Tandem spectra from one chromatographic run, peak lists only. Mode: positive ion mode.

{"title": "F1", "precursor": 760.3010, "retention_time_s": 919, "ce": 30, "peak_list": [[184.0731,999],[760.3004,224],[314.3050,172],[62.0244,98],[86.0970,81],[57.0707,80],[619.6018,44],[71.0863,42],[125.0001,34],[85.1016,33],[60.0816,22]]}

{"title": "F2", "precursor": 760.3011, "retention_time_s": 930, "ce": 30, "peak_list": [[184.0731,999],[760.3008,206],[314.3045,194],[62.0244,96],[86.0969,91],[57.0707,68],[71.0862,52],[85.1017,39],[125.0000,37],[619.6012,28],[74.0241,22]]}

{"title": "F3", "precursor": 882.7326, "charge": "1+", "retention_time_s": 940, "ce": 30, "peak_list": [[88.1126,999],[607.5566,24],[97.0393,23],[97.0334,22]]}

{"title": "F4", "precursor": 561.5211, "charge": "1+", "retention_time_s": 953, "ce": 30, "peak_list": [[561.5206,999],[276.9102,27],[97.0388,22],[547.8990,22],[97.0333,16],[318.9186,14],[291.6993,12],[66.0461,12]]}

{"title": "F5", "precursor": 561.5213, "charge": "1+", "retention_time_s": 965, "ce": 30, "peak_list": [[561.5209,999],[97.0346,165],[97.0415,60],[318.9200,60],[300.9086,48],[547.9042,40],[331.9268,38],[59.9299,35],[366.3504,34],[184.2320,31],[276.9122,29],[184.1807,29],[102.1284,29],[211.9490,27],[276.2044,26]]}

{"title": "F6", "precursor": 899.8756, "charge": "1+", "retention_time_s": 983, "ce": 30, "peak_list": [[88.1125,999],[602.5219,40],[81.0702,31],[95.0860,29],[600.4980,28],[67.0549,26]]}

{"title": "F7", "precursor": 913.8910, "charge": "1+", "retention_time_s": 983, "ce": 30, "peak_list": [[102.1281,999],[97.0398,24]]}

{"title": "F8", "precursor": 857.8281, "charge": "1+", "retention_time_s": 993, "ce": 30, "peak_list": [[71.0860,999],[97.0390,821],[492.7402,760],[627.8674,741],[477.6937,727],[103.9961,627],[142.9763,615],[124.1428,599]]}

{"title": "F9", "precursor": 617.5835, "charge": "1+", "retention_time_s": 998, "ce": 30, "peak_list": [[617.5837,999],[97.0355,57],[561.9186,28],[579.9276,23],[529.5958,21],[194.2125,19],[131.9765,18],[375.4597,18],[95.1059,18],[202.9726,17],[73.0564,16]]}

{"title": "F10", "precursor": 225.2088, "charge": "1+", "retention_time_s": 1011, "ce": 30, "peak_list": [[102.1281,999],[88.1126,173],[158.9766,82],[60.0816,31]]}

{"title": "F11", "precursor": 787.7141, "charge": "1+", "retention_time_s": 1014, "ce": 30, "peak_list": [[787.7135,999],[184.0733,175],[97.0373,118],[57.0707,70],[71.0863,63],[85.1016,45],[202.1498,41],[202.1333,31],[57.0343,30],[189.8736,23],[185.0762,20],[419.6933,20],[344.9421,20],[86.0972,19],[94.1152,18],[150.9486,17],[211.7634,17]]}

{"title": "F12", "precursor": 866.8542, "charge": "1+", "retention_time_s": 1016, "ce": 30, "peak_list": [[102.1281,999],[97.0343,46],[60.0815,41],[95.0858,39],[593.5383,36],[592.5337,31],[567.5225,27],[109.1013,22],[566.5249,22],[565.5118,20]]}

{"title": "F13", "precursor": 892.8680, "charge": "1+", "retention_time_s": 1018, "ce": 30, "peak_list": [[102.1280,999],[593.5466,46],[95.0857,33],[592.5347,32],[619.5527,25],[579.5272,24],[88.1127,23],[69.0705,21],[81.0703,20]]}

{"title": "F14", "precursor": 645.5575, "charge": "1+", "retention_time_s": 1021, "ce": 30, "peak_list": [[645.5541,999],[277.2128,330],[71.9630,271],[97.0347,81],[561.9113,75],[579.9282,62],[369.3522,48],[97.0403,41],[109.1021,39],[159.1189,39],[161.1320,34],[78.9806,32],[184.2384,31]]}

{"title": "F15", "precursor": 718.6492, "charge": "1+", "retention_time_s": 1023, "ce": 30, "peak_list": [[97.0350,999],[184.0726,574],[201.1662,482],[370.3545,356],[371.3562,290],[271.0690,252],[130.1609,210],[87.0867,189]]}

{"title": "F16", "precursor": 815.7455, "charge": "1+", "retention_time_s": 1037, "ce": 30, "peak_list": [[815.7450,999],[184.0733,67],[57.0707,46],[71.0862,43],[85.1018,35],[97.0334,29],[97.0404,25],[537.5241,22],[559.5095,12],[738.1178,10],[658.8406,9],[57.0346,9],[112.0884,8]]}

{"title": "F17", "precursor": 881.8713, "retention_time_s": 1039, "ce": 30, "peak_list": [[88.1126,999],[89.1158,102],[580.5308,64],[608.5594,55],[581.5396,43],[97.0339,43],[607.5563,40],[579.5243,38],[95.0858,38],[582.5402,36],[71.0861,28],[83.0861,24],[81.0704,23],[578.5209,22],[97.0409,21],[606.5533,21]]}

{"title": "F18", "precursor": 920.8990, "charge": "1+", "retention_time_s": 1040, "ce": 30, "peak_list": [[102.1281,999]]}

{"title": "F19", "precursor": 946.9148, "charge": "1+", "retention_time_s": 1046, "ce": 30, "peak_list": [[102.1281,999],[97.0360,21]]}

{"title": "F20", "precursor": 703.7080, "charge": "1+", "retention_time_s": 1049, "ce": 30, "peak_list": [[184.0734,999],[97.0376,623],[316.9942,438],[313.1736,421],[219.8768,381],[90.8753,357],[101.0127,345],[131.0312,334],[279.1970,330]]}

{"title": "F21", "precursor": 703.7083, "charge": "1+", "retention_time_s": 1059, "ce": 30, "peak_list": [[71.8468,999],[97.0380,446],[184.0736,271],[95.1466,180],[311.8470,168],[387.5503,164],[90.5889,160]]}

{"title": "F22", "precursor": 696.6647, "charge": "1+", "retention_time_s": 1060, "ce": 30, "peak_list": [[97.0366,999],[370.3552,242],[298.8098,188],[69.0100,176],[232.2452,175]]}

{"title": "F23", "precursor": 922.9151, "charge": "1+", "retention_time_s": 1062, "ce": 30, "peak_list": [[102.1280,999]]}

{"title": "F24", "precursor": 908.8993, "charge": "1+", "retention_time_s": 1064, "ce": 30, "peak_list": [[88.1126,999],[607.5562,126],[606.5541,101],[609.5705,55],[635.5873,55],[608.5679,54],[634.5859,52],[81.0705,50],[95.0860,48],[71.0862,45],[579.5306,39],[109.1014,35],[83.0860,34],[67.0550,34],[97.1016,32],[605.5490,31],[580.5364,28],[581.5417,26],[69.0705,24],[85.1018,21],[578.5206,20]]}

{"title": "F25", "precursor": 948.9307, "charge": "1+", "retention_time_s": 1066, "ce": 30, "peak_list": [[102.1281,999]]}

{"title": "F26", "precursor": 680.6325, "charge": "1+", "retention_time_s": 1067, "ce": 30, "peak_list": [[680.6321,999],[312.2884,303],[97.0361,49],[369.3528,35],[302.0451,35],[264.1700,34],[226.7904,33],[297.9165,29]]}

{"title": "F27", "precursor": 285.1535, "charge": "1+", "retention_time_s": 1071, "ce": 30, "peak_list": [[158.9765,999],[116.9663,762],[159.0128,407],[243.0700,298],[243.1064,297],[201.0231,243],[241.0904,221],[201.0599,199],[156.9971,170],[199.0440,168],[140.9659,163],[197.0285,97],[185.0283,60],[183.0132,56],[225.0595,52],[142.9814,50],[109.1015,34],[97.0373,34],[241.0677,25]]}

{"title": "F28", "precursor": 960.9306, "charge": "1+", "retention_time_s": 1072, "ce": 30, "peak_list": [[88.1125,999],[661.6035,37],[121.1005,31],[95.0861,25],[97.0358,24],[97.1017,23],[772.5255,22],[102.1283,20],[69.0704,20]]}

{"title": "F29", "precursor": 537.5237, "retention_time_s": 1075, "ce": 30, "peak_list": [[478.8651,999],[419.8510,759],[57.0707,689],[71.0862,616],[322.9146,554],[85.1016,488],[281.9113,456],[360.8386,425],[537.5242,414],[57.0343,338],[97.0343,214],[453.8572,168],[437.8622,159],[263.9007,139],[394.8428,111],[496.8769,83],[97.0410,80],[436.8533,78],[304.9032,59],[378.8489,58],[295.0411,48],[123.1173,48],[318.2809,46],[299.3109,42],[251.9000,42],[113.9481,42]]}

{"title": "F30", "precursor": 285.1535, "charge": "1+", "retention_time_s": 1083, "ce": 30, "peak_list": [[158.9765,999],[116.9663,791],[159.0127,387],[201.0234,304],[243.0696,275],[243.1062,266],[241.0905,206],[201.0598,200],[156.9971,184],[199.0441,176],[140.9657,162],[97.0368,123],[197.0283,83],[142.9815,50],[183.0126,45],[203.0466,39],[81.0704,37],[225.0585,34],[95.0857,31],[185.0284,28],[181.9925,28],[203.0637,26],[109.1013,25],[241.0683,25],[98.9559,25]]}

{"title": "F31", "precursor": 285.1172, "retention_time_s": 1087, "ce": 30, "peak_list": [[158.9765,999],[116.9663,718],[159.0126,415],[201.0230,295],[243.1067,275],[243.0698,273],[241.0909,268],[201.0598,231],[199.0444,200],[156.9969,175],[140.9660,130],[197.0282,110],[183.0132,71],[142.9817,46],[225.0590,44],[185.0286,31],[182.0279,28],[97.0385,27],[98.9556,23]]}

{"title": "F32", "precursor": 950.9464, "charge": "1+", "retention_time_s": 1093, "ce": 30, "peak_list": [[102.1281,999],[97.0352,83],[202.0498,27]]}

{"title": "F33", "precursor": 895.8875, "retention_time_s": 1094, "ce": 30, "peak_list": [[71.0862,999],[85.1017,790],[593.5784,361],[622.6093,307],[565.5504,291],[594.5792,245],[86.1047,232],[621.6010,228],[97.0382,221],[592.5696,206],[539.5199,200],[364.8730,186],[623.2520,177],[72.0894,176],[627.4362,169]]}

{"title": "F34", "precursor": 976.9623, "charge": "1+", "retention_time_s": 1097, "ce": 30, "peak_list": [[102.1281,999],[97.0353,21],[620.7773,20]]}

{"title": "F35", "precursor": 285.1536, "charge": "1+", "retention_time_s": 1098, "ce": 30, "peak_list": [[158.9765,999],[116.9663,684],[159.0128,419],[201.0232,308],[241.0909,264],[243.1066,249],[201.0596,232],[243.0698,229],[199.0439,197],[156.9973,145],[140.9664,145],[197.0292,107],[142.9815,53],[183.0125,42],[185.0287,35],[97.0367,34],[181.9927,25],[98.9558,25],[285.1548,23],[163.0746,20]]}

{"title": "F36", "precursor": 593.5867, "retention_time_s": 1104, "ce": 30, "peak_list": [[492.8807,999],[551.8941,857],[593.5857,510],[71.0862,508],[57.0707,498],[533.8830,480],[306.9196,437],[474.8698,410],[97.0361,371],[85.1018,354],[322.9138,245],[318.9213,243],[57.0344,239],[447.8463,207],[288.9081,168],[300.9088,157],[365.9333,141],[281.9114,125],[347.9205,112],[275.9033,96],[565.9095,88],[465.8551,87],[569.9019,77],[317.9128,77],[431.8564,68],[443.9489,54],[75.9328,53],[261.2009,52]]}

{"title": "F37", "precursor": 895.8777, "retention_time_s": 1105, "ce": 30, "peak_list": [[71.0862,999],[97.0343,960],[85.1015,646],[567.5567,439],[97.0410,401],[593.5748,341],[202.7600,303],[566.5492,290],[596.5941,235],[607.5602,228],[776.7764,205],[745.6902,184],[451.3431,181],[107.0028,177],[74.9520,165]]}

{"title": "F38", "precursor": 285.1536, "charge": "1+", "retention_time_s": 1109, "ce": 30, "peak_list": [[158.9765,999],[116.9664,788],[159.0129,477],[201.0233,329],[243.1065,296],[243.0698,263],[201.0599,254],[241.0907,239],[156.9972,189],[199.0441,188],[140.9662,159],[197.0282,86],[97.0338,73],[183.0130,66],[97.0407,44],[225.0599,39],[142.9814,34],[203.0132,34],[185.0283,32],[202.9932,26],[181.9931,23],[268.0910,23],[57.0707,23]]}

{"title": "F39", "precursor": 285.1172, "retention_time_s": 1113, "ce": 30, "peak_list": [[158.9765,999],[116.9663,693],[159.0128,342],[201.0233,299],[243.1067,280],[201.0596,252],[243.0697,232],[241.0908,200],[156.9971,163],[199.0440,163],[140.9659,155],[197.0280,98],[183.0131,60],[225.0593,41],[142.9820,41],[98.9558,35],[97.0359,29],[185.0290,29],[241.0680,21],[109.1016,20]]}

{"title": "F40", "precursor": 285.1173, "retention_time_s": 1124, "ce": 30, "peak_list": [[158.9765,999],[116.9663,779],[159.0128,375],[201.0233,285],[243.1067,264],[243.0699,227],[241.0906,225],[201.0598,209],[199.0445,156],[140.9659,151],[156.9972,132],[97.0360,102],[197.0287,98],[142.9818,59],[225.0605,49],[183.0135,41],[181.9924,32],[185.0288,31],[98.9557,25]]}

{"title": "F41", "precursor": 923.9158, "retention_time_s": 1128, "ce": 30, "peak_list": [[71.0863,999],[85.1016,724],[71.8814,636],[71.8769,604],[97.0380,475],[72.0896,339],[539.5294,297],[538.5197,263],[501.4740,260],[623.6200,246],[593.5778,243],[567.5614,230],[774.2680,213],[708.4492,209],[648.6389,208],[918.7934,199],[522.2620,187],[651.1222,185],[608.5710,185],[297.3569,180],[294.7751,176],[207.8446,164],[296.7926,163]]}

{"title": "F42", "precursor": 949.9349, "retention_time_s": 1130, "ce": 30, "peak_list": [[71.0862,999],[85.1017,829],[97.0380,579],[560.3459,539],[208.0550,492]]}

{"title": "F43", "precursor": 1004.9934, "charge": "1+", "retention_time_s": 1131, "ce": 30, "peak_list": [[102.1281,999],[538.3351,30],[612.3744,30],[97.0396,29],[823.3721,29],[267.1926,24],[85.1012,24],[159.9071,23],[110.8449,23]]}

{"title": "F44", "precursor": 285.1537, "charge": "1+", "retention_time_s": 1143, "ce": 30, "peak_list": [[158.9765,999],[116.9664,713],[159.0128,357],[201.0237,276],[241.0907,246],[243.0701,245],[243.1070,239],[201.0601,213],[156.9971,169],[199.0439,163],[140.9659,129],[197.0286,97],[183.0127,59],[142.9818,55],[97.0348,47],[98.9560,30],[225.0602,28],[139.9820,24],[241.0683,24],[268.0913,24],[185.0286,24]]}

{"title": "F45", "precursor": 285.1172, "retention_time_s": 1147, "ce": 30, "peak_list": [[158.9765,999],[116.9663,683],[159.0128,412],[243.1069,287],[201.0231,271],[243.0699,251],[201.0598,228],[241.0903,220],[156.9972,174],[199.0440,172],[140.9660,150],[197.0291,93],[142.9817,57],[185.0290,47],[183.0129,42],[225.0600,38],[98.9560,38],[181.9927,29],[97.0355,22],[241.0677,21],[268.0914,21]]}

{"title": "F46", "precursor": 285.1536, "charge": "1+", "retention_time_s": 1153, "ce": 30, "peak_list": [[158.9765,999],[116.9663,753],[159.0127,425],[201.0232,322],[243.0700,284],[241.0909,258],[201.0597,244],[243.1065,244],[140.9658,176],[199.0440,175],[156.9972,158],[197.0279,102],[97.0390,51],[225.0600,47],[142.9814,46],[185.0282,42],[98.9561,38],[183.0135,36],[181.9932,27],[109.1011,23],[285.1570,23]]}

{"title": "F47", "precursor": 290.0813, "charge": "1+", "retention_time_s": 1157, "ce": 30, "peak_list": [[205.9873,999],[187.9767,311],[246.0187,172],[97.0372,165],[248.0340,164],[198.2215,84],[230.0241,56],[145.9665,45],[163.9765,25],[72.9906,23],[186.2209,21]]}

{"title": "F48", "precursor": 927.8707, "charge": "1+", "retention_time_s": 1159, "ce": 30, "peak_list": [[927.8695,999],[71.0862,41],[103.0979,40],[97.0385,36],[688.2587,23],[308.8594,20],[296.1002,19],[85.1021,19],[129.9088,19],[216.7729,18],[159.8645,17]]}

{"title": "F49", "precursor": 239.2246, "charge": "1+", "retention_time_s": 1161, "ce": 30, "peak_list": [[102.1280,999],[163.0750,71],[105.0338,70],[89.0600,49],[59.0500,46],[97.0381,45],[133.0858,22],[60.0815,21]]}

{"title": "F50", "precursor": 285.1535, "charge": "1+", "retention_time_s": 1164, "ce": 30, "peak_list": [[158.9765,999],[116.9663,764],[159.0129,380],[201.0230,296],[243.1065,278],[243.0700,274],[201.0597,248],[241.0905,228],[199.0439,218],[140.9659,181],[156.9973,163],[197.0276,80],[97.0359,79],[142.9819,51],[185.0285,44],[183.0135,42],[98.9559,37],[241.0672,35],[225.0588,33]]}

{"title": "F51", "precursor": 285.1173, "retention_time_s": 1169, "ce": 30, "peak_list": [[158.9765,999],[116.9663,720],[159.0128,490],[243.1066,300],[201.0231,284],[201.0596,262],[241.0908,231],[243.0693,224],[140.9660,192],[199.0440,163],[156.9971,157],[197.0291,81],[185.0287,56],[183.0129,42],[225.0599,38],[142.9810,32],[243.1299,31],[241.0670,26],[102.1278,25],[97.0396,21],[97.0343,20]]}

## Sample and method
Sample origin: Mus musculus
Instrument: Thermo Q Exactive Plus Orbitrap
Material: Neuro2A cells
Strain: N2A Piezo1 knockout cell line
Time: 48 hours after transfection
Method: positive ionization, reversed phase lipidomics
Sample: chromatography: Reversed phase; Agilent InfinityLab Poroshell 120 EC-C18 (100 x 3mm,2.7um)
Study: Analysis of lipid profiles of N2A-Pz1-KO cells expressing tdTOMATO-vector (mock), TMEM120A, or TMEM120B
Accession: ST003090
